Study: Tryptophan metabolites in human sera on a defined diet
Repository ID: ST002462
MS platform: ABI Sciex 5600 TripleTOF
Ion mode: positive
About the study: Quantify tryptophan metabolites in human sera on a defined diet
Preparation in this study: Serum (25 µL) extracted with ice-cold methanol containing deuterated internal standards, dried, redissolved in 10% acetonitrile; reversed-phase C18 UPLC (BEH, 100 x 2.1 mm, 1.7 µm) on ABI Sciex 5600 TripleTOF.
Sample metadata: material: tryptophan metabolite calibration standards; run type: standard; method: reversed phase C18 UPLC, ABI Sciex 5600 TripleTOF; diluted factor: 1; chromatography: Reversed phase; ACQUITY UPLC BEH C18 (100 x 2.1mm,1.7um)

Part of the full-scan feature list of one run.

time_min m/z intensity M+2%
16.91 283.213 1.6e2 -
16.91 365.182 1.5e2 -
16.91 157.101 1.5e2 -
16.91 329.310 1.2e2 -
16.91 209.106 1.1e2 -
16.91 109.092 1.0e2 -
16.91 141.009 1.0e2 -
16.91 61.011 1.0e2 -
16.91 359.363 9.8e1 -
16.91 241.208 9.5e1 -
16.91 91.512 9.2e1 -
16.91 144.079 9.0e1 -
16.91 433.387 9.0e1 -
16.91 125.998 7.7e1 -
16.91 153.106 7.7e1 -
16.91 165.108 7.6e1 -
16.91 81.076 7.3e1 -
16.91 105.964 7.3e1 -
16.91 113.045 7.2e1 -
16.91 153.071 7.1e1 -
16.91 217.183 6.8e1 -
16.91 144.997 6.7e1 -
16.91 269.208 6.7e1 -
16.91 111.090 6.7e1 -
16.91 178.142 5.6e1 -
16.91 144.117 5.2e1 -
16.94 109.111 1.4e2 -
16.94 182.981 1.0e2 -
16.94 151.128 8.7e1 -
16.94 56.968 7.6e1 -
16.94 64.011 6.6e1 -
16.98 369.237 1.1e2 -
17.02 187.080 1.9e2 -
17.02 393.255 1.5e2 -
17.02 241.133 1.4e2 -
17.02 327.119 1.3e2 -
17.02 266.204 1.1e2 -
17.02 269.137 1.0e2 -
17.02 155.097 9.5e1 -
17.02 239.153 9.2e1 -
17.02 283.152 8.3e1 -
17.02 235.124 7.8e1 -
17.02 321.170 6.7e1 -
17.06 359.339 1.5e2 -
17.06 259.223 1.2e2 -
17.06 218.134 1.2e2 -
17.06 421.407 9.5e1 -
17.06 112.059 5.0e1 -
17.10 171.099 8.9e1 -
17.14 372.367 1.3e2 -
17.14 420.371 1.3e2 -
17.14 493.275 1.3e2 -
17.14 405.327 1.2e2 -
17.14 488.430 1.2e2 -
17.14 326.418 1.2e2 -
17.14 209.141 9.0e1 -
17.14 459.237 6.7e1 -
17.17 221.141 1.9e2 -
17.17 342.198 1.7e2 -
17.17 373.321 1.6e2 -
17.17 471.285 1.6e2 -
17.17 169.105 1.4e2 -
17.17 350.299 1.3e2 -
17.17 257.166 1.2e2 -
17.17 386.366 1.2e2 -
17.17 371.281 1.1e2 -
17.17 271.151 1.1e2 -
17.17 265.210 1.1e2 -
17.17 253.171 1.0e2 -
17.17 371.210 9.9e1 -
17.17 237.174 9.8e1 -
17.17 407.336 9.3e1 -
17.17 185.174 9.1e1 -
17.21 300.182 2.2e2 -
17.21 220.016 2.0e2 -
17.21 475.300 1.8e2 -
17.21 371.148 1.6e2 -
17.21 461.390 1.4e2 -
17.21 301.112 1.3e2 -
17.21 239.265 1.2e2 -
17.21 352.355 9.6e1 -
17.21 255.728 9.4e1 -
17.21 227.226 9.3e1 -
17.21 293.245 8.5e1 -
17.21 384.347 8.2e1 -
17.21 397.333 8.1e1 -
17.21 242.285 7.1e1 -
17.21 273.145 6.3e1 -
17.25 275.196 1.9e2 -
17.25 281.282 1.6e2 -
17.25 356.343 1.5e2 -
17.25 218.141 1.4e2 -
17.25 357.323 1.3e2 -
17.25 351.221 1.2e2 -
17.25 385.232 1.2e2 -
17.25 327.179 1.0e2 -
17.25 251.122 8.7e1 -
17.25 337.242 6.8e1 -
17.29 393.262 2.1e2 -
17.29 429.375 1.7e2 -
17.29 313.313 1.7e2 -
17.29 473.408 1.5e2 -
17.29 255.263 1.4e2 -
17.29 371.152 1.4e2 -
17.29 464.434 1.4e2 -
17.29 125.105 1.3e2 -
17.29 351.345 1.3e2 -
17.29 204.161 1.0e2 -
17.29 265.173 9.3e1 -
17.29 329.199 8.2e1 -
17.33 341.137 2.2e2 -
17.33 395.381 1.7e2 -
17.33 258.129 1.6e2 -
17.33 365.244 1.5e2 -
17.33 465.441 1.4e2 -
17.33 389.318 1.3e2 -
17.33 194.141 1.3e2 -
17.33 331.253 1.1e2 -
17.33 239.174 1.0e2 -
17.33 215.115 1.0e2 -
17.33 285.316 9.8e1 -
17.33 293.209 7.3e1 -
17.33 245.128 7.1e1 -
17.33 363.120 6.3e1 -
17.37 355.155 1.4e2 -
17.37 417.354 1.1e2 -
17.37 329.236 9.6e1 -
17.37 339.257 8.3e1 -
17.37 271.186 7.8e1 -
17.37 237.248 5.2e1 -
17.40 369.235 2.3e2 -
17.40 241.134 2.2e2 -
17.40 242.314 2.1e2 -
17.40 221.180 1.9e2 -
17.40 395.302 1.9e2 -
17.40 147.128 1.8e2 -
17.40 138.993 1.8e2 -
17.40 151.127 1.7e2 -
17.40 156.136 1.7e2 -
17.40 121.039 1.7e2 -
17.40 323.187 1.6e2 -
17.40 197.104 1.6e2 -
17.40 339.183 1.6e2 -
17.40 144.012 1.5e2 -
17.40 257.278 1.5e2 -
17.40 327.216 1.4e2 -
17.40 207.128 1.4e2 -
17.40 174.098 1.4e2 -
17.40 183.124 1.3e2 -
17.40 243.153 1.3e2 -
17.40 321.278 1.2e2 -
17.40 303.179 1.2e2 -
17.40 143.124 1.2e2 -
17.40 339.308 1.1e2 -
17.40 288.958 1.0e2 -
17.40 249.214 8.6e1 -
17.40 168.091 8.2e1 -
17.40 117.079 8.2e1 -
17.44 101.973 1.4e2 -
17.44 128.972 1.1e2 -
17.44 302.180 8.2e1 -
17.48 221.139 1.6e2 -
17.48 282.311 1.5e2 -
17.48 153.143 1.2e2 -
17.48 368.349 1.2e2 -
17.48 249.143 1.0e2 -
17.48 351.142 9.7e1 -
17.48 113.069 7.8e1 -
17.52 171.163 8.4e1 -
17.56 243.147 8.4e1 -
17.60 299.259 9.8e1 -
17.63 271.148 2.4e2 -
17.63 427.298 2.2e2 -
17.63 283.211 2.1e2 -
17.63 218.136 1.9e2 -
17.63 359.342 1.9e2 -
17.63 281.169 1.8e2 -
17.63 269.172 1.8e2 -
17.63 384.367 1.7e2 -
17.63 487.424 1.7e2 -
17.63 357.189 1.7e2 -
17.63 309.171 1.6e2 -
17.63 420.375 1.3e2 -
17.63 155.097 1.3e2 -
17.63 307.187 1.2e2 -
17.63 229.245 1.2e2 -
17.63 223.120 1.2e2 -
17.63 165.108 1.1e2 -
17.63 401.355 1.1e2 -
17.63 281.279 1.0e2 -
17.63 216.946 9.9e1 -
17.63 214.113 9.8e1 -
17.63 358.355 9.4e1 -
17.63 143.121 9.3e1 -
17.63 363.295 7.1e1 -
17.67 283.296 1.2e2 -
17.67 229.165 9.8e1 -
17.67 299.182 9.1e1 -
17.71 213.171 1.7e2 -
17.71 385.232 1.5e2 -
17.71 153.107 1.4e2 -
17.71 209.139 1.3e2 -
17.71 138.142 8.9e1 -
17.71 184.907 7.7e1 -
17.71 167.124 7.7e1 -
17.75 239.263 1.8e2 -
17.75 265.135 1.3e2 -
17.75 341.350 1.0e2 -
17.75 325.198 9.8e1 -
17.75 240.224 9.2e1 -
17.75 158.097 6.9e1 -
17.79 213.136 2.3e2 -
17.79 164.161 2.3e2 -
17.79 185.135 2.0e2 -
17.79 473.406 2.0e2 -
17.79 242.313 1.7e2 -
17.79 267.153 1.4e2 -
17.79 367.221 1.4e2 -
17.79 149.109 1.4e2 -
17.79 309.240 1.3e2 -
17.79 394.347 1.3e2 -
17.79 295.152 1.2e2 -
17.79 223.123 1.1e2 -
17.79 170.112 1.1e2 -
17.79 425.272 1.1e2 -
17.79 253.136 1.0e2 -
17.79 117.080 9.1e1 -
17.79 84.953 8.1e1 -
17.79 110.071 7.8e1 -
17.79 179.090 7.4e1 -
17.79 147.060 6.2e1 -
17.83 375.336 8.8e1 -
17.86 209.103 2.3e2 -
17.86 201.097 2.1e2 -
17.86 393.262 2.1e2 -
17.86 145.969 2.0e2 -
17.86 196.126 1.7e2 -
17.86 221.142 1.7e2 -
17.86 191.127 1.6e2 -
17.86 178.178 1.6e2 -
17.86 161.030 1.5e2 -
17.86 125.104 1.5e2 -
17.86 371.148 1.5e2 -
17.86 211.192 1.3e2 -
17.86 235.123 1.2e2 -
17.86 277.212 1.1e2 -
17.86 291.193 1.1e2 -
17.86 195.143 1.1e2 -
17.86 297.168 9.8e1 -
17.86 205.084 8.8e1 -
17.86 129.080 7.9e1 -
17.86 207.197 7.7e1 -
17.86 356.343 7.7e1 -
17.86 137.128 7.6e1 -
17.86 116.154 7.6e1 -
17.86 122.073 7.2e1 -
17.86 139.052 7.1e1 -
17.86 111.127 7.1e1 -
17.86 130.172 6.8e1 -
17.86 186.137 6.3e1 -
17.90 171.098 1.7e2 -
17.90 285.166 1.3e2 -
17.90 163.129 1.3e2 -
17.90 121.112 1.2e2 -
17.90 148.102 9.0e1 -
17.90 57.938 7.5e1 -
17.90 143.094 7.0e1 -
17.90 169.141 6.8e1 -
17.90 280.131 6.7e1 -
17.98 136.075 2.4e2 -
17.98 383.345 1.9e2 -
17.98 84.050 1.2e2 -
17.98 66.038 8.7e1 -
17.98 311.219 8.5e1 -
17.98 350.298 8.4e1 -
18.02 112.966 1.0e2 -
18.02 144.080 6.4e1 -
18.06 371.363 2.3e2 -
18.06 301.182 1.9e2 -
18.06 479.460 1.5e2 -
18.06 51.013 1.4e2 -
18.06 253.209 1.4e2 -
18.06 306.197 1.3e2 -
18.06 130.978 1.2e2 -
18.06 395.385 1.2e2 -
18.06 351.295 1.1e2 -
18.06 327.242 1.1e2 -
18.06 141.104 8.6e1 -
18.06 225.114 8.5e1 -
18.06 135.058 8.0e1 -
18.06 235.233 7.7e1 -
18.06 123.066 7.6e1 -
18.06 137.110 7.4e1 -
18.09 496.488 2.2e2 -
18.09 457.345 1.7e2 -
18.09 237.139 1.6e2 -
18.09 257.169 1.6e2 -
18.09 341.346 1.5e2 -
18.09 235.158 1.4e2 -
18.09 339.310 1.3e2 -
18.09 223.195 1.2e2 -
18.09 163.092 9.7e1 -
18.09 353.238 9.2e1 -
18.09 144.996 8.6e1 -
18.09 209.143 8.4e1 -
18.09 181.141 8.0e1 -
18.09 444.395 6.2e1 -
18.09 145.138 6.2e1 -
18.13 337.205 1.1e2 -
18.13 196.129 9.4e1 -
18.13 293.172 8.3e1 -
18.13 381.240 8.2e1 -
18.13 249.214 7.8e1 -
18.13 255.154 7.6e1 -
18.21 339.388 1.0e2 -
18.21 258.127 8.4e1 -
18.25 166.008 8.1e1 -
18.29 165.108 7.0e1 -
18.32 138.991 1.6e2 -
18.32 151.131 1.1e2 -
18.32 125.118 9.2e1 -
18.32 111.126 6.6e1 -
18.32 233.126 6.1e1 -
18.32 110.070 5.0e1 -
18.36 327.117 1.3e2 -
18.36 268.137 1.1e2 -
18.36 102.136 1.1e2 -
18.36 311.217 7.2e1 -
18.36 139.089 6.9e1 -
18.36 216.946 6.7e1 -
18.36 174.101 6.2e1 -
18.36 183.097 6.0e1 -
18.36 74.101 4.4e1 -
18.44 68.036 4.4e1 -
18.44 141.973 4.3e1 -
18.48 196.125 1.7e2 -
18.48 171.095 9.6e1 -
18.48 283.298 9.2e1 -
18.48 185.175 3.7e1 -
18.52 224.095 8.5e1 -
18.52 214.139 5.9e1 -
18.52 137.062 5.5e1 -
18.52 157.143 5.3e1 -
18.55 223.121 1.3e2 -
18.55 191.124 7.4e1 -
18.55 113.070 7.0e1 -
18.55 179.161 6.6e1 -
18.59 164.161 1.9e2 -
18.59 187.083 1.9e2 -
18.59 80.953 9.4e1 -
18.59 126.069 8.8e1 -
18.59 158.101 8.1e1 -
18.59 122.975 5.4e1 -
18.59 219.089 5.3e1 -
18.63 437.404 1.8e2 -
18.63 323.187 1.4e2 -
18.63 395.216 1.3e2 -
18.63 153.107 1.3e2 -
18.63 255.150 1.2e2 -
18.63 169.105 1.2e2 -
18.63 349.334 1.2e2 -
18.63 285.313 1.0e2 -
18.63 132.078 9.5e1 -
18.63 133.114 8.7e1 -
18.63 353.200 8.2e1 -
18.63 211.120 7.5e1 -
18.63 175.167 6.0e1 -
18.71 283.210 1.6e2 -
18.71 339.183 1.5e2 -
18.71 127.973 1.1e2 -
18.71 331.327 1.0e2 -
18.71 313.313 9.1e1 -
18.71 239.153 8.6e1 -
18.75 199.117 2.2e2 -
18.75 393.261 1.6e2 -
18.75 489.425 1.5e2 -
18.75 123.093 1.5e2 -
18.75 384.372 1.3e2 -
18.75 109.111 1.3e2 -
18.75 309.244 1.1e2 -
18.75 265.135 1.1e2 -
18.75 211.134 1.0e2 -
18.75 394.351 1.0e2 -
18.75 265.210 9.6e1 -
18.75 137.114 8.5e1 -
18.75 95.058 7.9e1 -
18.75 123.055 7.2e1 -
18.78 226.978 1.9e2 -
18.78 221.178 1.5e2 -
18.78 195.144 1.5e2 -
18.78 201.097 1.4e2 -
18.78 153.071 1.4e2 -
18.78 117.080 1.2e2 -
18.78 327.182 1.1e2 -
18.78 163.129 1.1e2 -
18.78 327.238 9.0e1 -
18.78 121.040 8.2e1 -
18.78 144.080 7.5e1 -
18.78 115.086 6.7e1 -
18.82 215.149 2.3e2 -
